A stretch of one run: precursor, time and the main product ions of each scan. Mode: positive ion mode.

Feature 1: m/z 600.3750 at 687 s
Peak m/z | Height
----- | -----
97.0663 | 0.52
109.0989 | 0.40
150.1030 | 0.57
164.1142 | 0.52
211.1094 | 0.63
227.1074 | 0.78
239.1223 | 0.68
263.1201 | 0.90
265.1663 | 0.45
269.1733 | 0.48
273.1212 | 0.42
281.1884 | 1.00
284.7525 | 0.47
289.1058 | 0.77
295.0980 | 0.80
301.0936 | 0.47
303.1073 | 0.47
305.1567 | 0.75
321.1162 | 0.55
365.2208 | 0.48
411.3252 | 0.45
495.1745 | 0.57
505.3409 | 0.47
535.3250 | 0.57
563.3599 | 0.53
577.3779 | 0.52
580.0121 | 0.43
583.2875 | 0.63

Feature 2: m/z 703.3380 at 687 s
Peak m/z | Height
----- | -----
83.0848 | 0.05
85.0678 | 0.03
133.0926 | 0.03
163.0845 | 0.04
261.2143 | 0.03
280.1727 | 0.02
287.0489 | 0.02
294.2732 | 0.03
302.1270 | 0.04
359.1654 | 0.03
408.3025 | 0.04
409.1846 | 1.00
410.1891 | 0.10
443.1023 | 0.03
464.2464 | 0.05
526.9307 | 0.03
563.4924 | 0.03
563.5063 | 0.05
577.3088 | 0.05
591.2635 | 0.03
605.3013 | 0.03
645.4454 | 0.03
658.2055 | 0.03
658.4265 | 0.03
666.3357 | 0.03
668.3748 | 0.03
673.0415 | 0.06
703.3453 | 0.17

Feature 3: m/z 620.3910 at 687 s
Peak m/z | Height
----- | -----
173.1021 | 0.46
211.1113 | 1.00
231.1235 | 0.25
233.1722 | 0.27
281.1929 | 0.28
315.2883 | 0.29
318.1660 | 0.26
319.1805 | 0.28
323.1541 | 0.27
323.2175 | 0.27
324.1430 | 0.46
353.2726 | 0.26
419.2588 | 0.30
422.7608 | 0.31
424.2722 | 0.46
479.2578 | 0.25
493.7252 | 0.46
523.5239 | 0.60
532.3312 | 0.51
535.2519 | 0.25
539.9563 | 0.27
557.0558 | 0.25
577.3411 | 0.28
583.8674 | 0.52
587.1088 | 0.37
600.0369 | 0.27

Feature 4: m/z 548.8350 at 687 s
Peak m/z | Height
----- | -----
133.0824 | 0.17
175.1342 | 0.16
211.1165 | 0.91
212.0886 | 0.23
212.1164 | 0.63
213.0819 | 0.17
237.8493 | 0.19
238.1719 | 0.20
247.0880 | 0.19
277.1432 | 0.19
278.1866 | 0.27
281.1892 | 0.23
351.1542 | 0.28
351.1699 | 0.29
387.3038 | 0.30
390.4412 | 0.23
432.4867 | 0.18
453.2163 | 0.19
472.3134 | 0.20
477.9662 | 0.36
488.3597 | 1.00
492.4274 | 0.17
495.9231 | 0.19
508.2770 | 0.39
520.3210 | 0.30
531.2831 | 0.17
532.3210 | 0.22
539.5337 | 0.18

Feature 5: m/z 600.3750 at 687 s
Peak m/z | Height
----- | -----
91.0648 | 0.33
101.0588 | 0.22
133.0840 | 0.31
211.1069 | 0.28
238.2203 | 0.25
247.1996 | 0.21
252.1956 | 0.54
271.2585 | 0.20
281.1905 | 0.33
297.2036 | 0.25
315.1324 | 0.22
319.2426 | 0.25
353.3071 | 0.21
372.2857 | 0.19
374.3094 | 0.28
379.3559 | 0.22
388.2492 | 0.23
414.2679 | 0.19
462.8050 | 0.52
508.3408 | 0.27
523.8157 | 0.20
529.2874 | 0.23
549.3539 | 0.37
560.2927 | 0.23
578.0458 | 0.35
587.3763 | 0.41
588.7006 | 0.22
600.3807 | 1.00

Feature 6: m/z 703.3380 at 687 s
Peak m/z | Height
----- | -----
98.9271 | 0.04
129.0952 | 0.07
197.1047 | 0.07
211.1152 | 0.06
275.1963 | 0.05
283.2123 | 0.05
294.1615 | 0.06
325.2691 | 0.04
329.1835 | 0.06
333.1479 | 0.04
335.2136 | 0.05
337.1794 | 0.05
344.1613 | 0.06
357.0682 | 0.06
409.1695 | 0.35
409.1838 | 1.00
410.1715 | 0.12
410.1841 | 0.23
410.2101 | 0.07
425.3007 | 0.05
563.4978 | 0.16
572.7092 | 0.07
626.4848 | 0.09
644.2744 | 0.08
656.3607 | 0.05
658.2246 | 0.09
662.2573 | 0.05
662.3292 | 0.06

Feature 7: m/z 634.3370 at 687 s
Peak m/z | Height
----- | -----
212.1166 | 0.25
215.1387 | 0.72
276.1258 | 0.25
281.1804 | 0.57
281.1924 | 0.80
282.2024 | 1.00
283.1937 | 0.22
286.1090 | 0.26
291.2205 | 0.37
297.1832 | 0.37
298.1516 | 0.23
305.1732 | 0.23
319.1734 | 0.51
321.1741 | 0.29
323.1670 | 0.37
348.9092 | 0.50
353.1646 | 0.52
353.1772 | 0.44
406.2597 | 0.43
422.2041 | 0.32
467.2431 | 0.30
477.7922 | 0.23
593.2956 | 0.23
606.2883 | 0.23
606.4125 | 0.50
615.4516 | 0.72
618.1240 | 0.34
618.4013 | 0.23

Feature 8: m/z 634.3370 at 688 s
Peak m/z | Height
----- | -----
124.0511 | 0.30
269.0793 | 0.25
281.1913 | 0.36
282.1943 | 0.48
282.2021 | 0.23
296.1675 | 0.22
303.1956 | 0.26
319.1750 | 0.29
337.2018 | 0.24
353.1569 | 0.21
353.1699 | 0.37
353.1844 | 0.32
354.1859 | 0.36
366.1088 | 0.26
418.2585 | 0.77
421.2113 | 0.53
423.1997 | 0.38
457.3470 | 0.30
465.1631 | 0.24
489.2709 | 0.28
504.3324 | 0.50
548.1527 | 0.25
560.8503 | 0.23
572.2852 | 0.28
578.3740 | 0.40
584.8687 | 1.00
587.3552 | 0.23
593.2932 | 0.40

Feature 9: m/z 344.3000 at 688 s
Peak m/z | Height
----- | -----
78.9841 | 0.57
95.0837 | 0.33
97.1035 | 0.28
123.9875 | 0.33
128.0658 | 0.50
135.1075 | 0.33
146.0997 | 0.28
147.1154 | 0.33
156.9920 | 0.28
161.1077 | 0.43
173.0659 | 0.33
175.1468 | 0.29
181.0863 | 0.43
189.0070 | 0.29
202.1638 | 0.82
214.0720 | 0.32
217.1810 | 0.28
219.1921 | 0.40
223.0999 | 0.37
227.0908 | 0.28
239.1468 | 0.35
244.2123 | 0.75
245.2135 | 0.75
259.2400 | 1.00
293.3204 | 0.31
295.1387 | 0.28
312.8372 | 0.28
336.9735 | 0.37

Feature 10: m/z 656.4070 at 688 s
Peak m/z | Height
----- | -----
141.0964 | 0.28
142.9508 | 0.28
181.0916 | 0.29
189.1313 | 0.65
211.1074 | 0.29
221.1411 | 0.48
239.1178 | 0.60
253.1553 | 0.28
267.1626 | 0.34
278.1873 | 0.52
279.1666 | 0.41
281.1859 | 0.48
281.1945 | 0.81
295.1713 | 0.41
297.1828 | 0.68
309.1505 | 0.48
311.0558 | 0.27
311.2195 | 0.36
315.1953 | 1.00
316.1954 | 0.45
327.2140 | 0.45
343.2126 | 0.27
418.0549 | 0.56
440.3461 | 0.29
461.2999 | 0.33
622.3924 | 0.36
622.4254 | 0.29
640.4191 | 0.38

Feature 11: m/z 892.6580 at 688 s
Peak m/z | Height
----- | -----
89.0649 | 0.06
111.1184 | 0.02
117.0905 | 0.02
133.0871 | 0.08
159.0991 | 0.02
161.1153 | 0.02
175.0867 | 0.02
177.1145 | 0.06
210.1412 | 0.02
265.1686 | 0.07
286.2849 | 0.02
309.1901 | 0.03
329.2920 | 0.04
349.2652 | 0.03
397.2453 | 0.02
417.3641 | 0.02
441.2742 | 0.02
467.2675 | 0.03
596.2424 | 0.05
706.4283 | 0.03
830.0922 | 0.04
848.4496 | 0.02
851.6022 | 0.07
875.6147 | 0.10
875.6400 | 0.09
875.8592 | 0.02
876.6509 | 0.12
892.6608 | 1.00

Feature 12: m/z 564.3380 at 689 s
Peak m/z | Height
----- | -----
136.0658 | 0.10
196.1167 | 0.12
211.1108 | 0.17
222.1852 | 0.13
227.1062 | 0.12
237.1282 | 0.20
253.1202 | 0.21
315.2186 | 0.14
318.1616 | 0.11
335.3116 | 0.11
337.0850 | 0.19
375.2984 | 0.14
441.8030 | 1.00
442.2042 | 0.14
442.8003 | 0.23
442.8179 | 0.13
463.2899 | 0.17
482.0253 | 0.39
482.2108 | 0.11
518.1723 | 0.12
519.3422 | 0.13
520.1735 | 0.12
523.2861 | 0.14
524.4166 | 0.11
533.3187 | 0.11
536.3540 | 0.12
553.9579 | 0.13
564.3386 | 0.73

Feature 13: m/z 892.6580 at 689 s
Peak m/z | Height
----- | -----
71.0924 | 0.05
87.0459 | 0.06
89.0604 | 0.05
125.1299 | 0.04
133.0886 | 0.03
177.1122 | 0.09
179.1243 | 0.06
197.2327 | 0.04
221.1495 | 0.05
222.1373 | 0.03
263.1530 | 0.03
265.1720 | 0.04
279.2231 | 0.06
285.2989 | 0.04
301.2408 | 0.04
309.1936 | 0.05
329.3036 | 0.07
519.7034 | 0.04
561.0128 | 0.03
574.7263 | 0.04
593.4478 | 0.05
656.5094 | 0.04
699.5342 | 0.03
813.1677 | 0.04
830.8561 | 0.04
871.4922 | 0.03
875.6323 | 0.16
892.6531 | 1.00

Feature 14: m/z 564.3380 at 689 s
Peak m/z | Height
----- | -----
59.0660 | 0.14
118.0927 | 0.07
134.0912 | 0.08
211.1028 | 0.15
211.1153 | 0.55
219.1166 | 0.07
227.1134 | 0.19
253.1228 | 0.23
266.0818 | 0.08
283.1636 | 0.08
295.1707 | 0.22
297.1385 | 0.09
310.1575 | 0.19
312.7943 | 0.18
325.1236 | 0.13
337.1869 | 0.08
367.6765 | 0.07
369.1635 | 0.08
377.3574 | 0.22
381.1594 | 0.19
401.1250 | 0.15
418.2457 | 0.07
441.8115 | 1.00
442.8044 | 0.38
447.1608 | 0.07
500.3206 | 0.11
513.3839 | 0.07
523.3623 | 0.15

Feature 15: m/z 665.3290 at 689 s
Peak m/z | Height
----- | -----
157.0980 | 0.30
206.1158 | 0.24
211.1100 | 1.00
279.1812 | 0.35
283.2747 | 0.72
285.0131 | 0.32
296.2130 | 0.30
322.1422 | 0.22
325.2687 | 0.24
330.3268 | 0.47
353.1733 | 0.22
389.8366 | 0.36
396.2679 | 0.44
422.1678 | 0.24
425.2291 | 0.27
445.2657 | 0.24
511.2906 | 0.24
513.6125 | 0.36
530.0716 | 0.32
565.3635 | 0.43
579.8189 | 0.33
587.1958 | 0.26
616.4498 | 0.38
622.3365 | 0.33
624.3784 | 0.33
629.3296 | 0.26
648.4120 | 0.52
648.4507 | 0.24

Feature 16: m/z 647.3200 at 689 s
Peak m/z | Height
----- | -----
175.0753 | 0.40
181.0511 | 0.48
194.1031 | 0.56
201.1246 | 0.40
248.1364 | 0.48
251.1311 | 0.62
295.1700 | 1.00
296.1717 | 0.67
303.2299 | 0.52
303.2428 | 0.89
307.1716 | 0.46
310.3239 | 0.56
323.1675 | 0.60
349.1350 | 0.68
353.1667 | 0.67
354.1729 | 0.48
367.1304 | 0.40
369.1797 | 0.79
391.1414 | 0.43
393.8215 | 0.44
409.8706 | 0.51
509.2786 | 0.41
532.4649 | 0.40
559.8171 | 0.54
562.2868 | 0.44
585.3939 | 0.41
601.3800 | 0.44
629.3999 | 0.43

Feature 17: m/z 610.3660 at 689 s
Peak m/z | Height
----- | -----
98.9668 | 0.16
167.0820 | 0.19
171.1265 | 0.23
187.1052 | 0.15
187.1154 | 0.21
197.2308 | 0.32
205.0826 | 0.19
211.1160 | 0.21
223.1427 | 0.15
281.1903 | 0.69
294.1639 | 0.27
295.1685 | 0.36
297.1860 | 1.00
298.1864 | 0.24
313.1866 | 0.19
331.1922 | 0.21
340.2069 | 0.22
380.7512 | 0.16
469.0969 | 0.18
488.5677 | 0.16
490.2875 | 0.16
541.2770 | 0.22
557.8085 | 0.22
564.3729 | 0.21
569.2613 | 0.24
592.3687 | 0.80
592.3970 | 0.28
593.3843 | 0.46

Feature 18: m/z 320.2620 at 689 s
Peak m/z | Height
----- | -----
96.9999 | 0.23
105.0599 | 0.25
107.0902 | 0.22
135.1109 | 0.21
135.1200 | 0.20
151.1185 | 0.26
169.0669 | 0.34
177.1602 | 0.26
179.1443 | 0.22
185.0766 | 0.22
195.1001 | 0.25
201.1395 | 0.21
208.1200 | 0.22
210.1269 | 0.20
221.0825 | 0.34
222.1874 | 0.25
223.1092 | 0.24
223.1422 | 0.21
233.1429 | 1.00
251.1446 | 0.20
252.2221 | 0.24
273.1833 | 0.38
275.1057 | 0.22
277.1876 | 0.24
279.1011 | 0.51
280.0856 | 0.47
280.1076 | 0.87
318.1083 | 0.22

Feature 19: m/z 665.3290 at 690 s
Peak m/z | Height
----- | -----
89.0600 | 0.35
115.0780 | 0.80
161.0606 | 0.50
173.1313 | 0.40
234.1136 | 0.47
281.2405 | 0.40
297.1923 | 0.47
301.0813 | 0.62
301.1223 | 0.38
323.1320 | 0.38
324.1725 | 0.35
330.3399 | 0.37
337.1708 | 0.47
338.1860 | 0.85
351.1819 | 0.45
370.1810 | 0.55
385.2065 | 0.55
419.2863 | 0.50
428.8664 | 0.37
436.7355 | 0.43
444.3445 | 0.40
517.3192 | 0.72
579.3019 | 0.42
584.4475 | 1.00
619.1860 | 0.57
624.3629 | 0.43
635.9469 | 0.67
647.8970 | 0.38

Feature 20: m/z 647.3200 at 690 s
Peak m/z | Height
----- | -----
123.0414 | 0.43
205.1447 | 0.40
211.1146 | 0.43
255.0364 | 0.50
268.8336 | 0.53
274.1598 | 0.41
280.1906 | 0.52
281.1954 | 0.95
285.2304 | 0.41
337.1842 | 1.00
346.2172 | 0.41
352.1965 | 0.86
353.2032 | 0.52
365.0901 | 0.50
365.1476 | 0.90
369.2893 | 0.57
370.1676 | 0.45
380.1830 | 0.48
460.8091 | 0.60
479.2839 | 0.48
483.3519 | 0.43
514.1148 | 0.47
520.0630 | 0.43
589.9479 | 0.43
603.3699 | 0.76
606.3614 | 0.45
614.9294 | 0.84
625.3206 | 0.48

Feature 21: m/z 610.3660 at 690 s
Peak m/z | Height
----- | -----
89.0596 | 0.25
135.1250 | 0.26
147.0516 | 0.40
169.0944 | 0.20
185.1074 | 0.20
197.1488 | 0.23
227.1044 | 0.37
237.1331 | 0.23
253.1940 | 0.50
280.1769 | 0.26
290.1342 | 0.54
295.1624 | 0.21
297.1765 | 0.84
297.1865 | 1.00
315.2116 | 0.46
327.1695 | 0.84
340.1903 | 0.33
366.1900 | 0.21
443.2612 | 0.23
465.7546 | 0.20
511.3465 | 0.21
564.2259 | 0.20
566.4194 | 0.21
583.4293 | 0.21
592.3810 | 0.77
593.3704 | 0.25
593.3912 | 0.31
599.6823 | 0.20

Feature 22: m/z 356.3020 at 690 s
Peak m/z | Height
----- | -----
60.0440 | 0.18
83.0479 | 0.18
99.0460 | 0.20
105.0393 | 0.22
109.1017 | 0.21
114.1107 | 0.21
115.0583 | 0.18
141.9997 | 0.21
151.0737 | 0.17
160.1118 | 0.21
161.0985 | 0.39
162.1368 | 0.23
173.0331 | 0.17
201.0727 | 0.20
201.1020 | 0.61
209.1550 | 0.27
231.1775 | 0.17
238.1486 | 0.30
241.1619 | 0.20
253.1081 | 0.21
254.1462 | 0.24
262.1272 | 0.21
281.0070 | 0.26
296.2412 | 0.44
314.1571 | 0.20
339.1954 | 0.21
351.3063 | 0.38
356.3007 | 1.00

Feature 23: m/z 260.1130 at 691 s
Peak m/z | Height
----- | -----
93.0681 | 0.08
109.0975 | 0.07
110.0627 | 0.07
116.0038 | 0.08
118.9212 | 0.10
143.0475 | 0.13
148.0213 | 0.08
176.1438 | 0.07
181.1032 | 0.08
183.0944 | 0.10
185.1332 | 0.12
206.1098 | 0.08
217.1062 | 0.08
219.0752 | 0.17
219.1196 | 0.13
244.1166 | 0.20
245.1203 | 1.00
245.1340 | 0.23

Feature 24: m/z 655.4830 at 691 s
Peak m/z | Height
----- | -----
101.0978 | 0.37
128.0650 | 0.47
133.0800 | 0.52
133.0888 | 1.00
137.1359 | 0.31
188.1052 | 0.31
196.1278 | 0.36
197.1384 | 0.33
197.2244 | 0.60
200.1700 | 0.38
210.0947 | 0.31
211.1207 | 0.65
232.1219 | 0.33
251.1392 | 0.60
265.1599 | 0.36
277.2176 | 0.34
295.1429 | 0.55
297.1549 | 0.38
297.1880 | 0.33
350.1442 | 0.32
378.2536 | 0.31
405.6673 | 0.60
445.2862 | 0.31
446.1305 | 0.36
614.3163 | 0.83
615.3574 | 0.52
623.3846 | 0.31
638.3855 | 0.73

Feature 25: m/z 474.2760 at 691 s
Peak m/z | Height
----- | -----
133.0961 | 0.28
137.9611 | 0.31
139.0743 | 0.41
168.1403 | 0.30
198.0505 | 0.45
201.0498 | 0.37
211.1051 | 0.35
227.1690 | 0.39
241.1889 | 0.34
265.1051 | 0.31
299.1195 | 0.32
303.2199 | 0.28
308.2433 | 0.52
315.1703 | 0.38
328.1638 | 1.00
337.1943 | 0.35
352.1602 | 0.27
354.2353 | 0.32
362.1760 | 0.30
387.2990 | 0.28
415.3007 | 0.66
418.1696 | 0.30
433.1089 | 0.32
433.2759 | 0.79
447.2645 | 0.52
450.7943 | 0.66
456.3763 | 0.34
458.2067 | 0.27

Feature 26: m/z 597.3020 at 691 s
Peak m/z | Height
----- | -----
117.0938 | 0.04
210.1132 | 0.06
211.1121 | 1.00
212.1140 | 0.10
212.1227 | 0.04
237.1101 | 0.07
241.1314 | 0.07
248.1110 | 0.04
271.1891 | 0.08
274.1814 | 0.04
285.2239 | 0.07
297.1858 | 0.05
298.1932 | 0.05
301.1262 | 0.04
301.1526 | 0.03
318.1335 | 0.03
341.1322 | 0.06
389.1569 | 0.03
408.0941 | 0.05
509.3372 | 0.04
511.4328 | 0.03
511.9721 | 0.03
512.2782 | 0.04
554.3965 | 0.12
556.2968 | 0.05
557.3262 | 0.03
570.6799 | 0.04
587.9406 | 0.04

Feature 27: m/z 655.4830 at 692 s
Peak m/z | Height
----- | -----
93.0746 | 0.39
133.0820 | 0.47
133.0940 | 0.33
155.1790 | 0.35
174.1199 | 0.24
177.1110 | 0.35
197.1418 | 0.31
210.1622 | 0.35
213.1353 | 0.35
235.1073 | 0.24
241.2520 | 0.20
279.1772 | 0.59
281.2084 | 0.32
295.1646 | 1.00
297.1888 | 0.38
297.2007 | 0.41
303.1607 | 0.27
326.1755 | 0.34
337.0988 | 0.20
445.2409 | 0.31
497.8392 | 0.39
551.1080 | 0.36
597.3351 | 0.28
606.3752 | 0.24
611.4711 | 0.30
615.3354 | 0.56
637.4334 | 0.21
638.5568 | 0.23

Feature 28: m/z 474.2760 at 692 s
Peak m/z | Height
----- | -----
128.1408 | 0.15
152.9948 | 0.13
159.0872 | 0.19
159.1277 | 0.39
174.1221 | 0.12
176.1172 | 0.28
180.9836 | 0.15
191.1056 | 0.14
199.9631 | 0.13
211.1063 | 0.13
219.0268 | 0.11
239.0679 | 0.13
243.1487 | 0.17
294.7076 | 0.26
317.1407 | 0.11
345.1753 | 0.33
373.2843 | 0.15
375.2776 | 0.20
382.7775 | 0.14
385.2640 | 0.11
387.3031 | 0.12
429.3021 | 0.20
433.2766 | 0.89
434.2747 | 0.24
443.2900 | 0.97
447.2418 | 0.24
467.8270 | 0.29
474.2778 | 1.00

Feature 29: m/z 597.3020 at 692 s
Peak m/z | Height
----- | -----
73.0305 | 0.04
89.0536 | 0.03
171.0740 | 0.03
173.1280 | 0.05
202.1303 | 0.13
211.0811 | 0.03
211.1129 | 1.00
212.1247 | 0.04
224.1170 | 0.04
270.1923 | 0.06
279.1743 | 0.07
281.1487 | 0.04
281.1920 | 0.12
283.1756 | 0.04
297.1960 | 0.16
309.2157 | 0.03
325.1714 | 0.10
327.2021 | 0.03
343.1248 | 0.11
398.1999 | 0.05
428.1573 | 0.07
479.3685 | 0.06
480.2771 | 0.03
498.2582 | 0.03
521.2123 | 0.03
546.3114 | 0.03
552.3471 | 0.03
556.1739 | 0.07

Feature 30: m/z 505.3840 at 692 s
Peak m/z | Height
----- | -----
107.9643 | 0.05
147.1060 | 0.11
157.0780 | 0.06
165.1013 | 0.05
168.1164 | 0.07
171.0633 | 0.07
193.1186 | 0.06
210.1116 | 0.09
217.0392 | 0.06
221.9729 | 0.05
222.1820 | 0.08
242.1391 | 0.10
251.2009 | 0.11
252.1998 | 0.05
268.1371 | 0.05
293.1553 | 0.06
306.2175 | 1.00
307.2253 | 0.05
323.2130 | 0.05
399.2448 | 0.07
405.2433 | 0.09
407.1453 | 0.06
413.2410 | 0.05
413.3170 | 0.10
429.2542 | 0.07
445.2741 | 0.06
450.2420 | 0.06
465.2687 | 0.06

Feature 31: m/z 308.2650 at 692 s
Peak m/z | Height
----- | -----
81.0723 | 0.46
95.0833 | 0.79
107.0881 | 0.50
112.0797 | 0.54
113.0796 | 0.69
121.0994 | 0.83
123.0824 | 0.46
123.1101 | 0.44
128.1063 | 0.46
156.8964 | 0.46
179.0604 | 0.60
180.1342 | 0.69
192.0083 | 0.42
205.8315 | 0.46
223.1380 | 0.46
224.1216 | 0.48
224.2077 | 0.56
225.0939 | 1.00
236.1344 | 0.46
239.0908 | 0.54
239.1575 | 0.48
249.1453 | 0.71
251.1690 | 0.46
251.2204 | 0.48
252.2730 | 0.52
255.1315 | 0.58
263.1447 | 0.75
294.1513 | 0.67

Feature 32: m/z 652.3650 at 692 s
Peak m/z | Height
----- | -----
165.1681 | 0.31
203.0351 | 0.31
225.1328 | 0.22
228.1016 | 0.23
277.1739 | 0.25
282.1922 | 1.00
289.2689 | 0.23
311.1767 | 0.52
313.1957 | 0.26
320.1646 | 0.23
320.1762 | 0.26
321.1734 | 0.27
327.1400 | 0.40
331.1949 | 0.24
341.1713 | 0.46
355.1989 | 0.40
378.1647 | 0.22
419.2340 | 0.91
481.7347 | 0.24
491.0822 | 0.29
523.2159 | 0.32
537.0482 | 0.92
568.9810 | 0.25
581.2302 | 0.24
590.3942 | 0.26
595.3802 | 0.26
624.0117 | 0.49
632.3982 | 0.40

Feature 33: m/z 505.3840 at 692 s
Peak m/z | Height
----- | -----
139.1490 | 0.20
148.0797 | 0.31
175.0172 | 0.18
222.1806 | 0.24
227.1196 | 0.38
235.1162 | 0.30
251.2159 | 0.18
281.2068 | 0.18
305.3262 | 0.18
306.2097 | 1.00
306.2233 | 0.85
307.2146 | 0.76
307.2279 | 0.23
318.1568 | 0.18
359.2428 | 0.28
373.1992 | 0.21
400.9773 | 0.21
401.9874 | 0.38
403.0023 | 0.23
404.3540 | 0.23
411.3468 | 0.32
413.1614 | 0.19
413.2515 | 0.59
437.2047 | 0.20
445.2741 | 0.22
464.2870 | 0.39
473.2820 | 0.23
487.3627 | 0.50

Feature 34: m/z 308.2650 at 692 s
Peak m/z | Height
----- | -----
81.0736 | 0.48
97.1010 | 0.56
97.1051 | 0.75
98.9869 | 0.69
114.0937 | 0.48
120.0597 | 0.83
121.1019 | 0.56
132.0921 | 1.00
138.9766 | 1.00
166.1229 | 0.42
175.9982 | 0.65
179.0695 | 0.40
184.1498 | 0.42
186.0949 | 0.44
192.1384 | 0.40
194.1116 | 0.48
208.0708 | 0.40
210.1853 | 0.40
223.1257 | 0.55
223.1363 | 0.42
225.1130 | 0.67
239.0432 | 0.40
240.0571 | 0.54
259.2396 | 0.42
266.9992 | 0.40
273.1884 | 0.44
280.2993 | 0.88
295.1564 | 0.58

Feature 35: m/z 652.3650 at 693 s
Peak m/z | Height
----- | -----
89.0580 | 0.37
117.0932 | 0.30
211.1121 | 0.53
211.1205 | 0.62
223.0595 | 0.77
227.1003 | 0.59
227.1125 | 0.89
279.1872 | 0.39
281.1931 | 1.00
291.1201 | 0.47
320.1637 | 0.53
331.1888 | 0.34
350.1806 | 0.29
353.1790 | 0.59
358.2078 | 0.37
363.1572 | 0.32
370.2051 | 0.53
371.2239 | 0.30
444.4157 | 0.29
453.1917 | 0.70
488.6996 | 0.87
511.3629 | 0.30
555.6412 | 0.33
559.3273 | 0.30
569.1721 | 0.34
569.3578 | 0.29
613.2845 | 0.42
618.4307 | 0.32

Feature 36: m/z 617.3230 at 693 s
Peak m/z | Height
----- | -----
117.0929 | 0.02
129.0755 | 0.04
184.1232 | 0.02
191.1457 | 0.02
211.1183 | 0.02
281.1908 | 0.06
282.1910 | 0.02
283.2193 | 0.02
283.2790 | 0.03
292.2033 | 0.02
317.1490 | 0.04
317.1597 | 0.03
323.1395 | 0.11
323.1499 | 0.19
334.1594 | 0.02
337.1502 | 0.07
365.1879 | 0.02
418.3157 | 0.02
465.7094 | 0.02
494.9397 | 0.02
525.5194 | 0.03
530.3221 | 0.03
532.2775 | 0.02
535.0505 | 0.02
561.3525 | 0.02
575.2922 | 0.02
588.2621 | 0.02
617.3271 | 1.00

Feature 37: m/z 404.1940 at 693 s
Peak m/z | Height
----- | -----
120.0849 | 0.02
184.9468 | 0.01
207.1085 | 0.01
220.1359 | 0.01
222.9608 | 0.02
268.9984 | 0.01
303.1294 | 0.12
304.1443 | 0.05
316.1321 | 0.04
317.1484 | 0.04
330.1533 | 0.05
363.2749 | 0.01
364.9963 | 0.01
371.1887 | 1.00
372.1930 | 0.27
373.1879 | 0.02
386.2061 | 0.16
386.2205 | 0.11
387.2110 | 0.05
389.2006 | 0.02

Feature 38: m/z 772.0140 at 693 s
Peak m/z | Height
----- | -----
115.0718 | 0.49
117.0902 | 1.00
151.0877 | 0.72
158.9718 | 0.46
181.0914 | 0.80
188.1009 | 0.64
193.1313 | 0.46
244.1670 | 0.90
267.1642 | 0.67
305.1867 | 0.51
328.1007 | 0.92
357.2291 | 0.51
401.2948 | 0.62
435.2859 | 0.54
462.2448 | 0.49
484.6976 | 0.97
508.8499 | 0.51
512.7504 | 0.49
524.0045 | 0.49
607.1459 | 0.54
617.3036 | 0.72
629.3345 | 0.97
673.1584 | 0.54
698.3607 | 0.69
714.1888 | 0.59
754.3748 | 0.49
754.7371 | 0.62
755.3234 | 0.51

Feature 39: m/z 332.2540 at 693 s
Peak m/z | Height
----- | -----
67.0526 | 0.45
105.0739 | 0.60
106.0841 | 0.38
119.0942 | 0.43
133.1005 | 0.38
146.0972 | 0.43
149.0429 | 0.49
162.0560 | 0.98
162.1314 | 1.00
163.1421 | 0.43
163.1494 | 0.56
174.9546 | 0.43
188.0697 | 0.38
203.1844 | 0.64
205.0988 | 0.79
219.1162 | 0.70
228.1801 | 0.45
232.2049 | 0.83
235.1095 | 0.40
243.1188 | 0.38
246.2082 | 0.43
247.0893 | 0.53
275.1024 | 0.38
277.1426 | 0.43
287.2256 | 0.51
291.2935 | 0.57

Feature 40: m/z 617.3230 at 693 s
Peak m/z | Height
----- | -----
156.1012 | 0.03
173.1165 | 0.03
191.1375 | 0.04
258.8268 | 0.03
259.1551 | 0.03
265.1859 | 0.04
269.1618 | 0.07
283.2653 | 0.04
297.1186 | 0.04
317.1423 | 0.04
317.1556 | 0.09
318.1562 | 0.04
323.1419 | 0.14
323.1528 | 0.38
324.1500 | 0.05
327.1496 | 0.05
357.2351 | 0.02
361.2286 | 0.04
419.3541 | 0.02
445.2727 | 0.03
469.3563 | 0.04
510.3203 | 0.03
513.2785 | 0.03
513.9929 | 0.03
548.2018 | 0.03
577.2516 | 0.05
577.3462 | 0.03
617.3179 | 1.00

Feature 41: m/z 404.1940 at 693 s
Peak m/z | Height
----- | -----
123.0353 | 0.01
183.1008 | 0.01
247.2497 | 0.01
303.1259 | 0.12
304.1273 | 0.02
316.1330 | 0.05
330.1506 | 0.01
331.1615 | 0.03
356.1784 | 0.02
371.1862 | 1.00
372.1904 | 0.24
386.2093 | 0.20
386.2309 | 0.05
387.2048 | 0.02
387.2183 | 0.05

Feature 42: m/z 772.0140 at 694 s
Peak m/z | Height
----- | -----
99.0819 | 0.68
117.0863 | 0.35
117.0992 | 0.33
157.1259 | 0.33
184.0744 | 0.35
200.1381 | 0.54
239.1406 | 0.41
289.1856 | 0.55
422.0706 | 0.48
434.2598 | 0.49
469.3596 | 0.32
474.2469 | 0.48
537.9934 | 0.39
573.4879 | 0.59
602.2790 | 0.62
602.4033 | 0.32
625.3430 | 0.42
632.0650 | 0.38
633.5238 | 1.00
686.3325 | 0.43
694.3985 | 0.41
704.5599 | 0.42
727.4725 | 0.42
730.4770 | 0.82
736.3109 | 0.52
750.9619 | 0.33
755.4299 | 0.33
772.0158 | 0.62

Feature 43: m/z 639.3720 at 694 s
Peak m/z | Height
----- | -----
59.0499 | 0.04
117.0959 | 0.05
185.1026 | 0.04
201.1156 | 0.05
205.0227 | 0.05
206.1649 | 0.10
225.8830 | 0.06
228.1490 | 0.04
228.1629 | 0.05
237.1294 | 0.04
241.1258 | 0.06
296.1831 | 0.06
297.1802 | 0.06
302.2122 | 0.09
313.1011 | 0.08
321.1878 | 0.11
345.1700 | 0.06
345.1936 | 0.06
368.2290 | 0.05
422.8423 | 0.06
439.3322 | 0.04
441.3053 | 0.04
472.1598 | 0.05
479.3239 | 0.04
532.2294 | 0.05
599.2850 | 0.05
621.4670 | 0.04
639.3770 | 1.00

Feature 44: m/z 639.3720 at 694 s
Peak m/z | Height
----- | -----
100.1136 | 0.07
117.0950 | 0.20
182.1594 | 0.06
187.1143 | 0.18
196.1339 | 0.08
200.1830 | 0.06
211.1110 | 0.07
225.1308 | 0.06
288.2444 | 0.07
297.1926 | 0.08
308.1596 | 0.06
314.2006 | 0.09
333.2049 | 0.25
353.1776 | 0.11
408.2617 | 0.09
411.2395 | 0.06
421.2398 | 0.07
425.2631 | 0.09
497.3732 | 0.10
499.7426 | 0.08
560.4470 | 0.06
562.5684 | 0.07
582.3956 | 0.12
587.1709 | 0.08
595.3729 | 0.14
597.3640 | 0.09
609.9307 | 0.08
639.3637 | 1.00

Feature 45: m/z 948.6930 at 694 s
Peak m/z | Height
----- | -----
101.0561 | 0.26
101.0637 | 0.17
115.0751 | 0.04
117.0897 | 0.05
159.1059 | 0.14
175.1311 | 0.07
176.1360 | 0.06
217.1416 | 0.16
217.1534 | 0.07
233.1710 | 0.04
254.1266 | 0.04
275.1877 | 0.20
276.1907 | 0.06
333.2287 | 0.05
617.2264 | 0.04
626.5248 | 0.04
635.3727 | 0.07
668.4430 | 0.06
668.4634 | 0.04
718.0073 | 0.07
741.7698 | 0.04
748.0594 | 0.04
814.8589 | 0.04
849.2350 | 0.04
867.3646 | 0.04
882.2310 | 0.04
915.4775 | 0.04
948.6854 | 1.00

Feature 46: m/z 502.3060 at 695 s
Peak m/z | Height
----- | -----
87.0451 | 0.86
89.0595 | 0.20
140.0669 | 0.18
149.0968 | 0.25
166.0925 | 0.22
175.1344 | 0.33
177.1244 | 0.40
187.1486 | 0.30
194.1070 | 0.41
195.1216 | 0.21
211.1170 | 0.19
247.2070 | 0.31
251.1482 | 0.19
253.2100 | 0.26
281.1603 | 0.56
281.1939 | 0.33
283.7469 | 0.22
285.1487 | 0.21
293.8687 | 0.21
303.1411 | 1.00
311.1987 | 0.23
318.1901 | 0.35
354.1996 | 0.25
426.3360 | 0.27
443.3617 | 0.45
461.1488 | 0.48
461.2403 | 0.28
465.3401 | 0.21

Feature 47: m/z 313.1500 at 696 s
Peak m/z | Height
----- | -----
86.0988 | 0.06
100.0451 | 0.06
123.1164 | 0.05
155.0963 | 0.09
169.1059 | 0.06
171.0796 | 0.09
174.1046 | 0.06
175.0721 | 0.10
185.1009 | 0.07
187.1171 | 0.06
189.0903 | 0.22
197.0935 | 0.11
197.1057 | 0.15
199.1117 | 0.08
211.1095 | 0.17
211.1209 | 0.11
211.1463 | 0.07
212.1154 | 0.05
215.1161 | 0.06
227.1040 | 0.07
232.1247 | 0.06
236.1646 | 0.06
243.1034 | 0.10
251.1493 | 0.06
267.1773 | 0.12
285.1876 | 1.00
286.1854 | 0.09
295.1774 | 0.08

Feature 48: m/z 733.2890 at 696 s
Peak m/z | Height
----- | -----
101.0621 | 0.01
129.0897 | 0.01
134.0911 | 0.01
184.0746 | 0.01
211.1040 | 0.01
211.1152 | 0.08
212.1191 | 0.01
225.1241 | 0.01
229.0501 | 0.01
229.0594 | 0.01
265.1161 | 0.01
281.1861 | 0.14
281.1994 | 0.10
282.1844 | 0.02
282.1964 | 0.02
303.1719 | 0.01
337.1459 | 0.01
365.2376 | 0.01
389.3151 | 0.01
439.1767 | 0.02
453.1206 | 0.06
524.4067 | 0.01
547.3612 | 0.01
598.8751 | 0.01
635.3391 | 0.01
677.4628 | 0.01
716.3845 | 0.01
733.2967 | 1.00

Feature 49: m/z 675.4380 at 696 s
Peak m/z | Height
----- | -----
117.0915 | 0.45
177.1721 | 0.24
235.1243 | 0.24
288.2489 | 0.19
301.1832 | 0.42
313.1879 | 0.41
334.2542 | 0.19
407.2211 | 0.19
409.1901 | 0.24
448.3597 | 0.22
452.1896 | 0.22
515.3958 | 0.26
534.1536 | 0.42
535.4792 | 0.42
553.9932 | 0.34
587.3365 | 0.21
607.3019 | 0.23
617.3160 | 0.24
630.3491 | 0.21
633.0309 | 0.27
634.3167 | 0.56
634.3522 | 0.28
635.3234 | 0.39
635.3462 | 1.00
635.3690 | 0.67
636.3125 | 0.27
636.3450 | 0.28
639.4425 | 0.20

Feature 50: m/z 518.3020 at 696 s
Peak m/z | Height
----- | -----
90.9817 | 0.19
111.1203 | 0.34
133.1062 | 0.34
160.8128 | 0.18
200.1997 | 0.18
213.1613 | 0.18
253.2108 | 0.29
255.2145 | 0.29
278.1286 | 0.23
279.1765 | 0.33
280.1431 | 0.23
297.1756 | 0.19
318.1398 | 0.68
318.1519 | 0.91
319.1492 | 0.41
319.1562 | 0.18
319.2281 | 0.43
321.1837 | 0.38
375.3219 | 0.24
397.2960 | 0.21
435.3195 | 0.21
437.2517 | 0.27
443.3238 | 0.24
460.1685 | 0.41
460.4500 | 0.26
477.3387 | 1.00
478.3492 | 0.19
501.2842 | 0.39

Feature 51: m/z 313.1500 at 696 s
Peak m/z | Height
----- | -----
55.0593 | 0.04
84.0953 | 0.07
86.1060 | 0.05
127.0536 | 0.05
141.0669 | 0.05
156.0950 | 0.04
171.0813 | 0.07
175.0746 | 0.11
189.0928 | 0.20
190.1026 | 0.05
197.0963 | 0.15
199.1626 | 0.05
211.1100 | 0.52
217.0822 | 0.05
226.1324 | 0.04
227.1103 | 0.18
227.1580 | 0.09
237.1173 | 0.05
252.1585 | 0.05
253.1262 | 0.11
263.1487 | 0.05
267.1768 | 0.13
285.1842 | 1.00
285.1954 | 0.33
286.1865 | 0.09
286.1993 | 0.09
295.1692 | 0.10
296.2015 | 0.07

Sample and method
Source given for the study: cover crops
Study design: Root exudates of about 19 cover crop species were profiled by untapped LC-MS/MS in data-dependent acquisition mode. Each species has about three replicates, alongside pooled QC and blank samples. The design supports comparing exudate profiles between species.
Preparation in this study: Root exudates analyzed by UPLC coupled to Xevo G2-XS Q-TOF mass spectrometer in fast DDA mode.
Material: root exudate
Study: CoverCrop RootExudates LCMS/MS DDA
Tags: cover crops
Accession: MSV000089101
